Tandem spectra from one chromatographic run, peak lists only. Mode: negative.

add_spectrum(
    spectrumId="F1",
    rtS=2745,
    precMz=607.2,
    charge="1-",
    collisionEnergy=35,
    moz=np.array([284.1,299.1,562.5]),
    ab=np.array([24,100,3])
)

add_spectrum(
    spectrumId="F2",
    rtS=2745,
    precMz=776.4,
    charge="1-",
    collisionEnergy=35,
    moz=np.array([247.2,264.5,273.2,291.0,343.3,370.2,387.1,404.2,467.2,482.5,500.3,534.3,545.6,557.6,585.8,601.3,645.5,659.3,687.6,714.6,722.3,733.6,747.5,753.8,754.5,758.5,766.8]),
    ab=np.array([2,3,9,8,6,24,6,100,4,7,3,4,7,3,3,26,7,3,4,6,3,4,3,4,6,24,5])
)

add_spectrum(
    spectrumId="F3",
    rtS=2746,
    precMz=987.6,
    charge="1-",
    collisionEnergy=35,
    moz=np.array([628.4,671.4,672.6,673.5,721.3,776.5,789.6,813.2,834.6,895.4,899.8,900.5,901.6,908.2,926.7,943.4,944.5,945.6,967.3,969.4,970.5,971.4]),
    ab=np.array([2,2,8,2,4,3,3,4,2,5,3,13,29,3,3,4,73,100,8,5,5,13])
)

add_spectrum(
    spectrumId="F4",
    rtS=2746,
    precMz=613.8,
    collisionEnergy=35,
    moz=np.array([179.0,206.9,227.1,263.0,289.1,336.4,342.8,344.6,369.3,404.3,407.2,414.3,439.0,453.6,468.4,469.2,487.2,521.2,524.5,525.2,527.1,551.2,553.3,554.2,567.3,568.1,570.6,575.0,578.2,582.1,583.4,590.9,595.3,596.3,599.7]),
    ab=np.array([11,11,3,11,6,18,6,26,5,2,37,3,17,6,100,54,7,14,9,7,12,12,10,6,17,17,5,6,7,20,6,84,81,10,21])
)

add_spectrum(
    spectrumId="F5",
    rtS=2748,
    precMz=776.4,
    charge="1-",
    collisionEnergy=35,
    moz=np.array([258.3,273.1,290.0,370.4,371.4,404.3,405.5,421.6,482.2,517.5,539.5,557.4,567.6,601.3,645.3,686.3,688.4,707.2,714.6,716.5,722.1,724.0,732.5,738.3,749.9,758.3,758.9,761.4,766.9]),
    ab=np.array([2,8,2,13,9,100,3,4,3,14,3,4,3,22,14,3,5,3,4,4,12,8,6,4,4,29,2,4,8])
)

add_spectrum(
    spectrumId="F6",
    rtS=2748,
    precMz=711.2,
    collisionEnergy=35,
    moz=np.array([262.3,312.3,325.1,343.3,390.5,391.5,417.2,420.4,446.9,454.2,459.3,463.3,483.2,485.1,500.2,503.0,507.2,544.2,549.2,557.4,569.1,587.9,597.2,605.0,620.5,664.7,665.6,666.5,667.4,675.4,679.2,680.4,681.0,693.5,695.5,701.4]),
    ab=np.array([5,24,34,4,17,25,11,15,7,6,27,6,11,21,4,6,5,20,4,4,24,11,4,11,6,37,13,43,12,12,5,5,8,47,17,100])
)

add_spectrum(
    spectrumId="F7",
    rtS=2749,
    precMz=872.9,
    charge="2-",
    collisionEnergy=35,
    moz=np.array([414.2,656.8,688.1,694.7,703.0,832.5,836.3,839.5,842.2,843.0,851.1,852.0,855.0,857.9,858.6,863.4]),
    ab=np.array([3,3,3,7,2,11,18,2,9,7,100,3,5,18,8,2])
)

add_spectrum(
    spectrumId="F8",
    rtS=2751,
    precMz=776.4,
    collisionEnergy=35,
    moz=np.array([258.1,273.1,370.3,392.2,398.5,404.4,405.9,449.5,467.4,499.5,534.3,535.3,539.6,601.4,634.6,645.0,645.6,647.1,652.6,670.4,674.7,687.4,688.3,718.1,718.9,731.5,732.9,735.8,741.0,742.9,744.8,753.7,758.4,761.1,762.3,766.7]),
    ab=np.array([3,9,9,4,4,100,8,3,3,4,5,4,6,13,3,4,4,4,3,4,5,4,11,4,5,8,23,7,4,3,12,13,27,10,3,19])
)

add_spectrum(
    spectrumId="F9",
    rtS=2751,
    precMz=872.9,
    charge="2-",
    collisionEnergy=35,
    moz=np.array([648.2,654.6,672.6,681.2,685.7,703.4,827.1,828.3,829.5,832.5,833.4,836.2,837.1,842.0,842.9,849.5,851.1,852.0,855.5,858.0,858.7,1068.0,1147.6]),
    ab=np.array([2,3,2,2,2,5,2,3,2,4,4,20,3,15,7,6,100,14,6,14,11,2,2])
)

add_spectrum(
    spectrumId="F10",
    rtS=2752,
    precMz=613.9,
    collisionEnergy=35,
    moz=np.array([193.2,227.4,241.2,255.0,263.2,295.6,308.2,341.1,433.4,468.4,469.1,482.6,487.5,490.4,495.0,507.3,509.5,524.8,545.3,553.6,566.8,569.3,578.4,579.6,583.3,590.3,591.0,592.9,595.5,599.5,604.4]),
    ab=np.array([18,45,19,24,12,44,14,58,53,52,20,56,12,29,52,21,35,55,70,52,61,100,17,29,34,58,51,26,31,20,18])
)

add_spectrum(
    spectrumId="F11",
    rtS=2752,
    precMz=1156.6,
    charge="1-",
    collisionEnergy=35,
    moz=np.array([755.4,783.5,795.5,809.6,866.1,866.7,884.8,979.5,988.4,994.8,1006.2,1027.6,1066.7,1111.0,1119.1,1119.8,1120.6,1126.0,1138.5,1141.3]),
    ab=np.array([14,3,4,8,8,73,5,3,5,3,7,2,3,6,5,3,4,3,100,4])
)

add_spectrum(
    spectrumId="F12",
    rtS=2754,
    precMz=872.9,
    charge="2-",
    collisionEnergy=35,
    moz=np.array([551.5,560.2,636.6,641.7,666.0,672.7,676.5,681.0,685.9,688.2,694.1,701.1,703.4,759.9,782.8,792.4,797.6,812.4,826.6,828.4,832.4,833.2,836.3,842.1,843.0,850.3,851.1,854.7,855.4,858.0,858.6,863.5,1067.5,1164.6]),
    ab=np.array([3,8,2,3,3,2,3,4,3,3,8,2,12,8,4,3,3,4,3,3,4,3,6,28,6,11,100,20,2,32,10,7,4,6])
)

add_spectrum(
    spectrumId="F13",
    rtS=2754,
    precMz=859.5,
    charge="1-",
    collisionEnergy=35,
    moz=np.array([269.1,279.1,281.2,297.1,391.2,415.3,417.3,434.8,472.2,528.4,553.5,577.5,579.5,597.1,597.8,599.4,613.3,650.4,666.2,696.4,697.5,705.6,717.2,739.4,741.5,769.8,778.3,802.7,814.2,815.3,816.1,822.4,829.4,837.5,838.1,844.2]),
    ab=np.array([9,16,33,18,7,17,100,12,36,19,16,12,82,69,18,9,13,7,11,7,50,25,25,30,12,82,13,8,18,40,12,33,49,73,55,42])
)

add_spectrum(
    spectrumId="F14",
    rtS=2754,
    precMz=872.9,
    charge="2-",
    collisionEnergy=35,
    moz=np.array([457.3,581.7,582.7,609.0,617.3,656.4,663.6,678.6,680.9,682.2,694.6,704.0,738.4,751.1,760.4,804.1,820.7,827.3,827.9,829.4,832.5,836.1,836.8,842.2,843.1,846.1,846.9,850.9,851.7,855.0,858.1,859.1,907.6,1049.4,1164.6,1270.6]),
    ab=np.array([3,4,3,3,3,3,3,11,5,4,6,7,4,3,3,8,4,6,4,8,10,11,7,23,12,7,4,53,100,5,33,8,3,5,3,5])
)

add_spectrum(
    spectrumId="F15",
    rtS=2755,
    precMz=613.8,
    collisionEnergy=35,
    moz=np.array([174.0,243.0,259.2,265.8,332.9,357.4,358.6,369.3,377.4,451.1,461.3,468.6,481.3,483.2,505.5,517.5,524.3,551.5,553.2,568.2,569.4,570.2,577.2,592.3,595.4,596.6]),
    ab=np.array([11,6,12,29,24,25,30,10,17,37,13,16,17,6,47,20,44,13,68,7,48,44,8,42,100,21])
)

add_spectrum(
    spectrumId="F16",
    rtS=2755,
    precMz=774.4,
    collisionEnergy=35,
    moz=np.array([309.3,331.1,398.5,495.3,496.0,510.1,526.7,590.0,687.6,712.7,730.3,743.6,744.5,752.7,756.8,757.5,765.4,766.2]),
    ab=np.array([2,14,7,10,3,3,10,4,21,4,7,39,4,40,23,2,100,7])
)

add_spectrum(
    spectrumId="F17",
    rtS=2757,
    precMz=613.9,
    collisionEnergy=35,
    moz=np.array([242.2,274.2,313.1,326.6,414.7,434.2,446.4,450.5,462.6,467.4,468.5,477.5,484.5,486.2,518.8,524.1,536.5,538.1,549.6,557.1,566.1,567.7,569.1,569.8,571.0,577.4,578.1,583.1,584.6,592.3,595.3,598.6,604.4]),
    ab=np.array([10,15,28,34,13,10,20,7,8,17,27,8,22,14,8,21,28,10,29,19,53,40,54,16,28,8,53,48,24,86,57,15,100])
)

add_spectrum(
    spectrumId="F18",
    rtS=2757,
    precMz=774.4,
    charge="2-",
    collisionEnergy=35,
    moz=np.array([331.3,398.3,437.4,496.4,512.3,684.0,686.3,687.5,702.3,703.5,715.5,716.5,729.3,730.3,743.5,744.1,752.4,756.3,757.2,765.5,849.4,938.2,939.6,1053.5,1199.5,1200.5]),
    ab=np.array([5,4,3,3,5,5,5,11,4,3,3,4,2,3,32,17,19,6,7,100,3,3,3,4,8,7])
)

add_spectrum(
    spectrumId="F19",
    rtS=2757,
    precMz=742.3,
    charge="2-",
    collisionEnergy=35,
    moz=np.array([593.9,642.4,669.7,676.1,712.8,720.0,727.3,728.0]),
    ab=np.array([2,2,5,3,4,3,100,26])
)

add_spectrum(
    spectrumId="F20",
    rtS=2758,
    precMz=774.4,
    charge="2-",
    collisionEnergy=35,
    moz=np.array([331.1,332.5,348.4,398.5,412.3,495.5,512.4,578.1,643.3,687.3,693.1,706.2,718.1,731.5,740.6,743.7,744.4,752.7,753.5,757.0,757.6,765.6,766.5,895.7,1017.8,1035.4,1036.4,1182.7,1184.8,1199.6,1200.7,1298.0]),
    ab=np.array([5,5,2,3,3,2,3,2,2,14,2,4,3,4,4,35,8,18,4,9,4,100,2,2,2,2,3,3,3,21,6,4])
)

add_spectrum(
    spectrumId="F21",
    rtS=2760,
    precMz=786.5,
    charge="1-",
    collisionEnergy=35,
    moz=np.array([281.4,283.2,417.3,418.2,419.3,420.3,435.4,437.4,496.4,547.0,608.4,699.4,700.4,728.0,764.9]),
    ab=np.array([2,2,9,7,11,4,5,3,2,3,3,61,100,3,8])
)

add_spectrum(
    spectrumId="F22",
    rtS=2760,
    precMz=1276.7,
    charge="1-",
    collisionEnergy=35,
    moz=np.array([670.4,685.4,727.5,840.3,915.5,940.7,957.5,965.7,972.3,994.7,1019.6,1036.6,1105.6,1148.5,1161.4,1185.8,1192.8,1214.6,1216.7,1232.7,1234.6,1241.5,1245.5,1258.6,1259.6,1262.2]),
    ab=np.array([13,3,12,5,13,2,2,3,6,7,5,79,15,2,3,10,2,4,12,4,100,24,5,78,77,3])
)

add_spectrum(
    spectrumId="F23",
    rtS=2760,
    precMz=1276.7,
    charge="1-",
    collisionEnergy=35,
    moz=np.array([474.4,628.2,670.4,727.4,840.5,886.5,915.5,916.4,994.7,996.0,1019.6,1020.5,1032.7,1033.5,1036.6,1037.6,1051.8,1101.5,1105.6,1106.5,1117.6,1130.8,1132.7,1147.7,1216.6,1217.7,1232.9,1233.9,1234.6,1235.6,1241.7,1242.6,1245.9,1258.6,1259.6,1260.6]),
    ab=np.array([3,4,9,11,5,5,20,6,13,8,5,5,4,3,68,75,3,4,12,14,3,5,3,3,8,7,5,6,71,76,25,15,4,72,100,85])
)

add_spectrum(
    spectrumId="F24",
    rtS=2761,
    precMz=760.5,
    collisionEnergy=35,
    moz=np.array([255.4,391.2,419.6,479.2,551.3,575.1,598.5,612.0,617.1,637.2,655.2,673.4,687.4,695.5,701.2,704.4,714.1,715.3,715.9,729.6,737.8,742.5,751.6]),
    ab=np.array([5,7,6,5,2,6,3,3,4,3,2,100,4,3,7,3,5,7,10,11,3,3,7])
)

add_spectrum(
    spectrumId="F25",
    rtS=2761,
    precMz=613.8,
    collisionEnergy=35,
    moz=np.array([286.9,347.4,360.1,389.0,407.4,434.2,435.6,447.1,457.2,468.4,477.2,500.4,510.4,516.9,527.4,529.8,551.4,553.1,556.5,559.4,565.1,567.5,568.1,569.2,576.8,582.5,585.2,595.0,596.3]),
    ab=np.array([38,23,61,13,33,68,49,28,17,34,37,15,47,40,33,27,28,37,68,28,69,23,59,81,100,46,14,94,51])
)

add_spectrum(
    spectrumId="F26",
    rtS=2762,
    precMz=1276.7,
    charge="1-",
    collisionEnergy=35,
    moz=np.array([653.2,670.3,710.6,727.4,840.5,915.5,928.5,957.5,972.7,994.7,1019.6,1032.2,1036.7,1105.6,1148.6,1161.7,1204.7,1214.7,1216.4,1232.8,1234.6,1241.6,1258.6,1259.6]),
    ab=np.array([4,10,4,14,2,15,3,2,3,10,11,2,76,14,3,4,2,3,11,2,100,15,68,67])
)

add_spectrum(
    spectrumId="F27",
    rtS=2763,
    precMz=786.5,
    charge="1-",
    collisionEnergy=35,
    moz=np.array([279.3,281.3,283.4,415.3,417.3,419.3,437.2,699.4]),
    ab=np.array([3,2,5,2,5,11,4,100])
)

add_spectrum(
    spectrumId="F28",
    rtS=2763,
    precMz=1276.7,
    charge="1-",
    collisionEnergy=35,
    moz=np.array([653.4,670.3,671.3,727.5,728.5,840.7,915.5,916.5,939.3,972.7,994.5,995.5,1019.6,1020.7,1032.7,1036.6,1037.6,1105.7,1106.5,1111.4,1148.5,1149.7,1161.0,1161.7,1216.0,1217.0,1217.8,1232.6,1233.5,1234.6,1235.6,1241.6,1242.7,1258.7,1259.6,1260.6]),
    ab=np.array([4,9,3,14,6,4,12,8,3,3,6,10,7,6,6,68,79,14,11,3,6,4,3,4,3,9,7,3,4,71,90,15,19,74,100,69])
)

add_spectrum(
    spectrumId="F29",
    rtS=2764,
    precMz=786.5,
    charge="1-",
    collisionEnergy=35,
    moz=np.array([279.2,281.3,283.5,284.4,345.6,415.1,417.2,418.2,419.3,436.8,699.5,700.5,706.1,729.9,747.8,753.6,765.0,769.4]),
    ab=np.array([3,3,7,2,2,4,6,6,6,3,100,73,2,2,2,2,7,2])
)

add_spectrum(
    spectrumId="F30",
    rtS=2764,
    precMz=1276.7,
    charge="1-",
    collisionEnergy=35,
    moz=np.array([655.0,671.5,672.5,727.5,728.4,729.5,916.0,916.6,917.5,995.8,996.6,1021.5,1033.9,1036.7,1037.6,1038.6,1106.7,1107.6,1148.6,1162.8,1206.8,1217.1,1217.9,1218.7,1234.6,1235.7,1236.7,1242.4,1243.4,1244.0,1259.5,1260.6,1261.6,1262.6]),
    ab=np.array([2,4,4,4,6,4,2,3,6,2,4,7,4,10,44,32,8,9,2,2,2,4,3,4,3,31,56,6,12,4,19,100,66,3])
)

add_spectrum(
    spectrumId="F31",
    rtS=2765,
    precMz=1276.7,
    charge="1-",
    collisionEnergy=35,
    moz=np.array([628.3,670.5,710.5,727.5,840.5,915.5,928.6,972.8,994.6,1014.7,1019.6,1032.6,1036.6,1105.6,1117.7,1129.9,1130.8,1144.6,1147.7,1148.5,1161.6,1204.6,1214.7,1216.1,1216.8,1232.8,1234.7,1241.7,1257.9,1258.7,1259.6]),
    ab=np.array([3,11,3,11,5,17,4,3,13,3,9,3,100,17,2,2,2,2,3,3,4,2,3,3,10,4,100,20,3,75,88])
)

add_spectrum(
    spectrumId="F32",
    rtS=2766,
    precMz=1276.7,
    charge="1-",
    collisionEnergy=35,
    moz=np.array([653.4,670.4,671.6,727.5,728.6,840.7,841.6,915.5,916.4,972.6,994.6,995.7,1019.6,1020.7,1032.6,1036.6,1037.6,1105.6,1106.6,1131.0,1161.6,1162.8,1216.8,1217.8,1232.5,1233.6,1234.6,1235.6,1236.2,1241.6,1242.7,1258.6,1259.6,1260.6]),
    ab=np.array([3,9,3,8,4,3,2,11,5,4,6,4,5,3,3,66,53,12,13,2,5,4,6,6,3,2,54,71,2,9,11,38,100,49])
)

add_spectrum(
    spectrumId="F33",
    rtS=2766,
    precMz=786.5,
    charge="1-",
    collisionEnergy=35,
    moz=np.array([281.3,283.3,415.3,417.3,419.3,435.2,437.2,652.8,699.4,764.9]),
    ab=np.array([3,3,4,9,11,3,4,2,100,2])
)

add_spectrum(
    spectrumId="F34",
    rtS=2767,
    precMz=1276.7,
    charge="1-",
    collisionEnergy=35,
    moz=np.array([654.6,671.4,672.5,728.5,729.5,842.7,915.5,916.4,917.5,959.5,974.5,995.8,1020.7,1021.6,1033.5,1036.7,1037.6,1038.6,1051.5,1106.6,1107.6,1149.7,1163.7,1205.5,1216.8,1217.6,1218.8,1234.9,1235.6,1236.6,1242.9,1243.7,1248.2,1259.6,1260.5,1261.6]),
    ab=np.array([4,11,4,5,3,5,5,8,7,3,4,3,6,7,4,17,57,63,3,11,11,3,3,5,4,5,14,4,47,100,8,11,3,46,100,75])
)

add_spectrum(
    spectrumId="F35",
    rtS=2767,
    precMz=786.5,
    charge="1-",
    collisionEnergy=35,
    moz=np.array([280.3,281.3,417.3,418.3,419.4,420.3,435.6,437.3,699.5,700.4,727.9,732.7,757.4,765.4,770.3]),
    ab=np.array([2,2,6,3,16,4,3,3,100,83,5,2,2,6,2])
)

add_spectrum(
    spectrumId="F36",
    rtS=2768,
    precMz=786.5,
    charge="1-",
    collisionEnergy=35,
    moz=np.array([279.3,281.3,283.4,415.3,417.4,419.5,435.5,437.3,699.4,700.0,765.1]),
    ab=np.array([4,2,5,3,7,10,2,2,100,2,2])
)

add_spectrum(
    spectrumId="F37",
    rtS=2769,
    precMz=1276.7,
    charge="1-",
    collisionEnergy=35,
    moz=np.array([671.5,727.4,728.5,729.4,841.5,915.9,916.6,917.5,929.6,930.7,994.8,995.8,996.6,1020.5,1036.9,1037.7,1038.6,1051.5,1106.5,1107.6,1118.5,1132.5,1149.5,1163.6,1206.7,1216.1,1217.6,1218.5,1233.9,1235.6,1236.6,1242.5,1243.6,1259.6,1260.6,1261.5]),
    ab=np.array([4,4,8,3,3,5,9,4,2,2,3,7,4,7,28,67,25,2,20,7,2,3,3,2,2,4,7,7,3,72,54,17,8,56,100,52])
)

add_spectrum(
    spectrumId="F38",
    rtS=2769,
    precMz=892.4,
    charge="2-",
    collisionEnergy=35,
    moz=np.array([638.6,639.8,652.2,672.7,673.9,679.7,703.1,709.2,718.2,791.5,816.4,838.4,839.6,844.1,846.4,847.1,852.7,859.8,860.6,861.7,862.7,865.9,866.7,868.4,869.0,870.6,871.6,874.7,875.5,878.1,1289.5]),
    ab=np.array([2,3,3,3,19,2,4,4,2,2,2,4,2,7,10,26,13,6,9,18,3,6,3,83,100,25,3,85,5,3,3])
)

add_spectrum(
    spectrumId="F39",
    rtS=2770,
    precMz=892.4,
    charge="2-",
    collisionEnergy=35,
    moz=np.array([674.2,681.0,687.3,791.7,815.8,817.9,837.9,846.5,852.4,855.3,860.2,861.5,865.6,866.5,868.7,870.6,874.5,877.3,1221.6]),
    ab=np.array([14,2,2,3,4,3,6,21,3,2,12,17,4,5,100,14,63,4,2])
)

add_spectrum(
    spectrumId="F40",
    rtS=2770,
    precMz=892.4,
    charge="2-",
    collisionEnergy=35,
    moz=np.array([674.6,675.3,687.1,688.0,703.3,709.5,741.1,846.9,847.5,852.9,860.5,861.9,862.6,866.8,869.0,870.1,870.9,871.6,874.8,875.5,878.0]),
    ab=np.array([5,3,2,3,3,2,2,16,10,5,9,8,3,2,100,8,8,6,37,18,2])
)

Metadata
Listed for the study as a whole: food metagenome, blank sample
Mass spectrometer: LTQ-FT (Thermo Fisher Scientific)
Sample: organism: food metagenome; food: Bread
Dataset: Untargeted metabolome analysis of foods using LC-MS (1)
